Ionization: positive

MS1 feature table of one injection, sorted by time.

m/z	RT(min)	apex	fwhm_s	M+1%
617.566	16.35	1.4e2	4	-
503.428	16.35	1.3e2	27	-
513.419	16.35	1.1e2	4	-
501.413	16.35	9.8e1	4	-
146.987	16.35	9.3e1	80	-
596.513	16.35	9.0e1	6	-
415.311	16.35	7.2e1	6	-
659.625	16.35	7.0e1	5	-
570.590	16.35	6.6e1	8	-
542.568	16.35	6.3e1	13	-
313.243	16.35	5.7e1	7	-
922.722	16.35	5.0e1	4	-
545.472	16.36	1.5e2	8	-
519.463	16.36	1.4e2	13	-
465.411	16.36	1.4e2	5	-
557.462	16.36	1.3e2	6	-
702.550	16.36	1.2e2	4	-
461.387	16.36	1.1e2	6	-
625.538	16.36	7.8e1	3	-
392.310	16.36	6.0e1	3	-
291.256	16.36	5.5e1	5	-
528.546	16.36	5.3e1	4	-
628.559	16.37	1.6e2	3	-
542.445	16.37	1.5e2	25	-
499.512	16.37	5.6e1	6	-
352.314	16.37	5.3e1	6	-
458.364	16.37	5.2e1	7	-
615.523	16.38	1.6e2	4	-
668.610	16.38	1.2e2	20	-
497.477	16.38	1.1e2	5	-
541.439	16.38	8.0e1	6	-
349.290	16.38	4.7e1	7	-
455.402	16.39	1.5e2	8	-
559.488	16.39	1.4e2	6	-
478.442	16.39	1.3e2	6	-
640.581	16.39	1.2e2	4	-
714.563	16.39	9.3e1	5	-
419.345	16.39	8.4e1	8	-
433.355	16.39	8.3e1	7	-
584.604	16.39	6.8e1	5	-
734.731	16.39	3.8e1	4	-
505.444	16.40	1.6e2	3	-
837.591	16.40	1.6e2	7	63
443.346	16.40	9.8e1	6	-
567.463	16.40	8.4e1	4	-
702.683	16.40	8.0e1	5	-
882.630	16.40	7.3e1	5	-
553.546	16.41	1.7e2	22	-
595.596	16.41	1.4e2	31	-
575.531	16.41	1.3e2	15	-
367.310	16.41	1.1e2	33	-
489.345	16.41	8.6e1	4	-
381.321	16.41	6.4e1	4	-
718.718	16.41	5.7e1	7	-
878.663	16.41	5.4e1	6	-
529.435	16.41	1.7e2	29	-
598.521	16.41	1.3e2	6	-
466.433	16.41	1.3e2	6	-
583.492	16.41	9.0e1	12	-
672.539	16.41	7.4e1	5	-
696.639	16.41	7.1e1	5	-
846.642	16.41	6.8e1	6	-
354.293	16.41	6.7e1	17	-
407.339	16.41	5.9e1	8	-
760.575	16.41	5.1e1	8	-
514.529	16.41	4.9e1	5	-
510.396	16.41	4.6e1	6	-
383.336	16.41	3.9e1	10	-
678.685	16.42	1.1e2	6	-
702.534	16.42	1.1e2	4	-
443.337	16.42	9.2e1	5	-
420.363	16.42	5.9e1	12	-
499.506	16.42	5.3e1	5	-
431.333	16.42	4.9e1	7	-
535.494	16.43	1.7e2	9	-
662.652	16.43	1.6e2	4	-
674.651	16.43	1.2e2	16	54
475.400	16.43	1.2e2	15	-
637.636	16.43	9.9e1	6	-
568.474	16.43	9.9e1	11	-
730.475	16.43	9.7e1	3	-
802.630	16.43	9.5e1	6	-
706.608	16.43	6.7e1	5	-
625.641	16.43	6.5e1	12	-
365.291	16.43	5.7e1	10	-
719.566	16.43	5.2e1	3	-
139.995	16.43	5.1e1	7	-
639.670	16.43	4.1e1	4	-
493.449	16.44	1.5e2	19	-
605.580	16.44	1.4e2	3	-
478.433	16.44	1.4e2	7	-
690.671	16.44	1.1e2	13	-
617.576	16.44	1.1e2	8	-
667.561	16.44	7.0e1	5	-
595.483	16.44	6.9e1	3	-
659.626	16.44	5.8e1	4	-
413.381	16.44	4.7e1	10	-
730.703	16.44	4.4e1	11	-
593.579	16.45	1.7e2	8	-
447.366	16.45	1.4e2	27	-
584.507	16.45	1.3e2	7	-
514.429	16.45	7.3e1	5	-
352.305	16.45	6.9e1	13	-
679.681	16.45	6.3e1	15	-
412.384	16.45	6.3e1	3	-
756.642	16.45	5.8e1	6	-
353.293	16.45	4.7e1	5	-
528.558	16.45	4.3e1	4	-
431.342	16.45	4.2e1	7	-
659.526	16.46	8.5e1	4	-
394.343	16.46	8.1e1	6	-
456.454	16.46	6.6e1	9	-
389.290	16.46	5.8e1	3	-
803.634	16.46	5.5e1	5	-
382.336	16.46	5.4e1	8	-
338.348	16.46	5.0e1	6	-
561.502	16.46	1.7e2	7	-
512.518	16.46	1.7e2	14	-
640.586	16.46	1.5e2	3	-
410.360	16.46	1.4e2	4	-
512.410	16.46	1.2e2	6	-
658.629	16.46	1.1e2	9	-
703.556	16.46	1.1e2	9	-
541.453	16.46	9.5e1	12	-
443.341	16.46	9.4e1	21	-
649.643	16.46	9.2e1	7	-
758.598	16.46	9.0e1	10	-
639.551	16.46	8.4e1	4	-
706.710	16.46	6.9e1	8	-
457.351	16.46	6.7e1	3	-
924.269	16.46	6.2e1	8	-
427.401	16.46	5.7e1	10	-
760.591	16.46	5.7e1	5	-
533.379	16.46	5.6e1	7	-
528.549	16.46	4.5e1	4	-
379.309	16.47	1.5e2	38	-
526.534	16.47	1.4e2	8	45
758.609	16.47	9.4e1	6	-
484.493	16.47	8.4e1	18	-
433.355	16.47	7.8e1	10	-
765.522	16.47	7.2e1	8	-
651.662	16.47	6.7e1	4	-
392.312	16.47	6.3e1	6	-
511.403	16.47	6.1e1	9	-
284.298	16.47	6.0e1	3	-
472.389	16.47	5.3e1	4	-
926.273	16.47	5.1e1	6	-
413.288	16.47	4.8e1	6	-
705.706	16.47	4.4e1	7	-
881.633	16.47	3.8e1	6	-
584.500	16.48	1.5e2	12	-
465.411	16.48	1.4e2	10	-
449.384	16.48	1.3e2	26	-
452.416	16.48	1.2e2	7	-
415.311	16.48	8.4e1	8	-
661.643	16.48	6.9e1	6	-
927.263	16.48	6.4e1	9	-
688.520	16.48	6.0e1	5	-
217.112	16.48	5.6e1	6	-
469.297	16.48	4.6e1	3	-
539.532	16.49	1.5e2	8	-
586.527	16.49	1.5e2	3	-
530.468	16.49	1.4e2	7	-
441.377	16.49	1.3e2	5	-
673.594	16.49	1.2e2	4	-
357.266	16.49	1.1e2	6	-
499.395	16.49	1.0e2	5	-
515.425	16.49	9.9e1	6	-
652.677	16.49	9.2e1	3	-
554.458	16.49	7.7e1	5	-
652.565	16.49	6.9e1	5	-
409.357	16.49	5.3e1	5	-
925.280	16.49	5.1e1	4	-
442.438	16.49	4.7e1	6	-
514.536	16.49	4.0e1	5	-
605.569	16.50	1.5e2	5	-
610.618	16.50	1.4e2	20	-
714.586	16.50	1.4e2	5	-
525.515	16.50	1.3e2	3	-
557.470	16.50	1.3e2	7	-
676.663	16.50	1.3e2	12	-
102.089	16.50	8.1e1	11	-
355.302	16.50	7.5e1	9	-
790.592	16.50	6.8e1	4	70
759.597	16.50	5.6e1	5	-
217.109	16.50	4.7e1	5	-
705.519	16.51	1.7e2	5	-
523.497	16.51	1.4e2	4	-
644.609	16.51	1.4e2	9	-
585.496	16.51	1.2e2	7	-
511.496	16.51	1.1e2	3	-
439.394	16.51	1.1e2	24	-
671.569	16.51	1.1e2	7	-
473.377	16.51	1.1e2	5	-
609.612	16.51	1.1e2	12	-
497.487	16.51	1.0e2	5	-
692.687	16.51	9.3e1	6	-
488.420	16.51	8.1e1	4	-
471.363	16.51	7.3e1	4	-
663.477	16.51	5.9e1	7	-
486.498	16.51	4.8e1	5	-
584.513	16.51	1.7e2	4	-
577.547	16.51	1.6e2	3	-
589.533	16.51	1.5e2	6	-
603.557	16.51	1.4e2	8	-
661.494	16.51	1.3e2	4	-
452.411	16.51	1.3e2	4	-
380.326	16.51	9.8e1	12	-
436.385	16.51	9.7e1	5	-
724.654	16.51	5.6e1	5	-
406.347	16.51	4.4e1	6	-
624.202	16.52	1.7e2	10	-
535.501	16.52	1.6e2	4	-
626.206	16.52	8.5e1	10	43
377.304	16.52	8.3e1	13	-
672.527	16.52	8.2e1	3	-
704.700	16.52	7.9e1	4	-
500.410	16.52	6.6e1	5	-
499.503	16.52	6.1e1	4	-
513.524	16.52	5.8e1	10	-
395.344	16.52	5.4e1	9	-
491.422	16.53	1.6e2	12	-
621.584	16.53	1.5e2	4	-
479.424	16.53	1.4e2	4	-
512.415	16.53	1.4e2	87	-
671.577	16.53	1.2e2	12	-
690.681	16.53	1.0e2	5	-
454.368	16.54	1.6e2	4	-
599.519	16.54	1.2e2	6	-
511.503	16.54	1.2e2	9	-
467.423	16.54	1.2e2	2	-
674.650	16.54	1.2e2	2	-
435.368	16.54	1.1e2	12	-
735.459	16.54	1.0e2	4	-
746.581	16.54	1.0e2	6	-
474.399	16.54	8.5e1	16	-
540.438	16.54	8.4e1	4	-
707.504	16.54	6.6e1	3	-
717.561	16.54	6.2e1	8	-
732.727	16.54	4.6e1	5	-
617.473	16.55	1.7e2	3	-
565.546	16.55	1.6e2	9	-
543.453	16.55	1.4e2	10	-
614.183	16.55	1.4e2	9	46
561.510	16.55	1.2e2	3	-
567.571	16.55	1.2e2	6	-
557.459	16.55	1.1e2	4	-
625.205	16.55	1.1e2	9	-
393.322	16.55	1.0e2	24	-
728.627	16.55	1.0e2	5	-
654.603	16.55	1.0e2	3	-
686.652	16.55	9.2e1	4	-
711.602	16.55	6.9e1	5	-
397.347	16.55	6.4e1	7	-
639.654	16.55	6.1e1	4	-
654.224	16.55	5.8e1	4	-
802.627	16.55	4.2e1	3	-
626.547	16.56	1.6e2	6	-
642.577	16.56	1.5e2	3	-
505.445	16.56	1.4e2	12	-
635.595	16.56	1.4e2	4	-
553.552	16.56	1.2e2	9	-
541.436	16.56	1.0e2	5	-
649.634	16.56	8.6e1	4	-
411.370	16.56	8.1e1	6	-
392.308	16.56	7.1e1	3	-
434.373	16.56	6.2e1	5	-
920.708	16.56	5.2e1	5	-
659.632	16.56	5.0e1	5	-
526.432	16.57	1.7e2	15	-
616.584	16.57	1.6e2	5	-
701.583	16.57	1.5e2	4	-
495.467	16.57	1.3e2	16	-
582.484	16.57	1.1e2	5	-
502.434	16.57	1.0e2	10	-
616.474	16.57	1.0e2	6	-
696.603	16.57	8.5e1	2	-
645.608	16.57	7.9e1	6	-
556.581	16.57	7.0e1	10	-
680.696	16.57	6.7e1	9	-
403.304	16.57	6.2e1	18	-
313.244	16.57	5.8e1	19	-
217.111	16.57	5.7e1	5	-
654.209	16.57	5.2e1	3	-
428.422	16.57	4.1e1	4	-
598.523	16.57	1.4e2	6	-
451.393	16.57	1.3e2	16	-
461.382	16.57	1.2e2	19	-
493.451	16.57	1.2e2	4	-
749.557	16.57	8.1e1	5	-
689.660	16.57	6.3e1	7	-
345.247	16.57	6.0e1	11	-
768.654	16.57	5.1e1	4	-
385.314	16.57	4.2e1	5	-
557.468	16.58	1.5e2	9	-
661.646	16.58	7.2e1	4	-
689.542	16.58	6.5e1	5	-
660.499	16.58	6.0e1	5	-
355.307	16.58	5.8e1	4	-
571.479	16.59	1.7e2	21	-
684.604	16.59	1.5e2	11	-
511.495	16.59	1.2e2	4	-
611.546	16.59	1.1e2	3	-
659.525	16.59	8.9e1	6	-
371.283	16.59	6.2e1	6	-
795.553	16.59	4.7e1	4	-
402.295	16.59	4.6e1	12	-
732.550	16.59	4.4e1	3	-
514.546	16.59	3.9e1	5	-
816.655	16.59	3.8e1	4	-
670.583	16.60	1.6e2	4	-
447.351	16.60	1.6e2	4	-
559.481	16.60	1.4e2	10	-
582.499	16.60	1.1e2	4	-
619.455	16.60	8.3e1	4	-
554.449	16.60	7.7e1	4	-
665.677	16.60	6.5e1	13	-
471.365	16.60	6.0e1	3	-
499.512	16.60	4.7e1	5	-
558.491	16.61	1.5e2	7	-
501.409	16.61	1.2e2	8	-
415.309	16.61	9.4e1	3	-
555.450	16.61	9.3e1	3	-
486.398	16.61	8.8e1	18	-
367.310	16.61	8.5e1	16	-
394.342	16.61	7.7e1	5	-
639.524	16.61	7.6e1	5	-
457.350	16.61	6.6e1	6	-
427.400	16.61	4.4e1	2	-
704.537	16.61	4.2e1	4	-
636.631	16.62	1.7e2	4	-
481.435	16.62	1.5e2	4	-
603.556	16.62	1.5e2	6	-
498.403	16.62	1.4e2	39	-
410.361	16.62	1.3e2	11	-
585.496	16.62	1.3e2	5	-
587.529	16.62	1.2e2	13	-
669.575	16.62	9.8e1	8	-
497.488	16.62	9.1e1	3	-
672.540	16.62	8.7e1	5	-
623.531	16.62	8.0e1	7	-
697.600	16.62	6.7e1	3	-
382.337	16.62	5.1e1	5	-
705.707	16.62	4.8e1	10	-
441.362	16.63	1.7e2	3	37
584.617	16.63	4.3e1	5	-
586.531	16.63	1.6e2	4	-
658.516	16.63	1.4e2	6	-
640.574	16.63	1.3e2	3	-
462.406	16.63	1.1e2	6	-
569.586	16.63	8.4e1	7	-
352.308	16.63	5.4e1	6	-
769.650	16.63	4.8e1	4	-
551.526	16.64	1.7e2	8	-
481.442	16.64	1.6e2	16	-
436.389	16.64	1.5e2	19	-
530.455	16.64	1.5e2	13	-
599.522	16.64	1.1e2	2	-
515.429	16.64	1.1e2	5	-
419.362	16.64	9.5e1	6	-
397.343	16.64	9.4e1	4	-
555.569	16.64	8.1e1	18	-
433.352	16.64	6.8e1	7	-
445.328	16.65	1.7e2	6	-
601.525	16.65	1.6e2	6	-
507.467	16.65	1.5e2	25	-
589.535	16.65	1.4e2	3	-
459.359	16.65	1.2e2	42	-
495.468	16.65	1.2e2	5	-
688.664	16.65	1.2e2	16	-
666.679	16.65	9.0e1	7	-
611.633	16.65	5.7e1	4	-
511.396	16.65	5.5e1	3	-
431.339	16.65	4.9e1	4	-
487.386	16.66	1.4e2	13	-
505.451	16.66	1.3e2	3	-
678.677	16.66	1.2e2	14	-
423.361	16.66	1.2e2	12	-
261.154	16.66	1.1e2	3	-
429.246	16.66	1.0e2	3	-
686.647	16.66	9.3e1	5	-
682.607	16.66	9.2e1	5	-
515.436	16.66	8.9e1	6	-
369.320	16.66	6.4e1	14	-
533.379	16.66	6.2e1	6	-
389.287	16.66	6.2e1	7	-
591.550	16.67	1.6e2	4	-
502.435	16.67	1.0e2	4	-
663.649	16.67	9.0e1	7	-
651.556	16.67	7.1e1	5	-
554.455	16.67	6.2e1	3	-
525.517	16.68	1.5e2	4	-
619.589	16.68	1.4e2	9	-
504.448	16.68	1.4e2	14	-
422.366	16.68	9.4e1	4	-
783.580	16.68	8.8e1	4	-
704.701	16.68	8.2e1	10	-
567.561	16.68	1.5e2	8	-
461.387	16.68	1.3e2	13	-
453.406	16.68	1.1e2	5	-
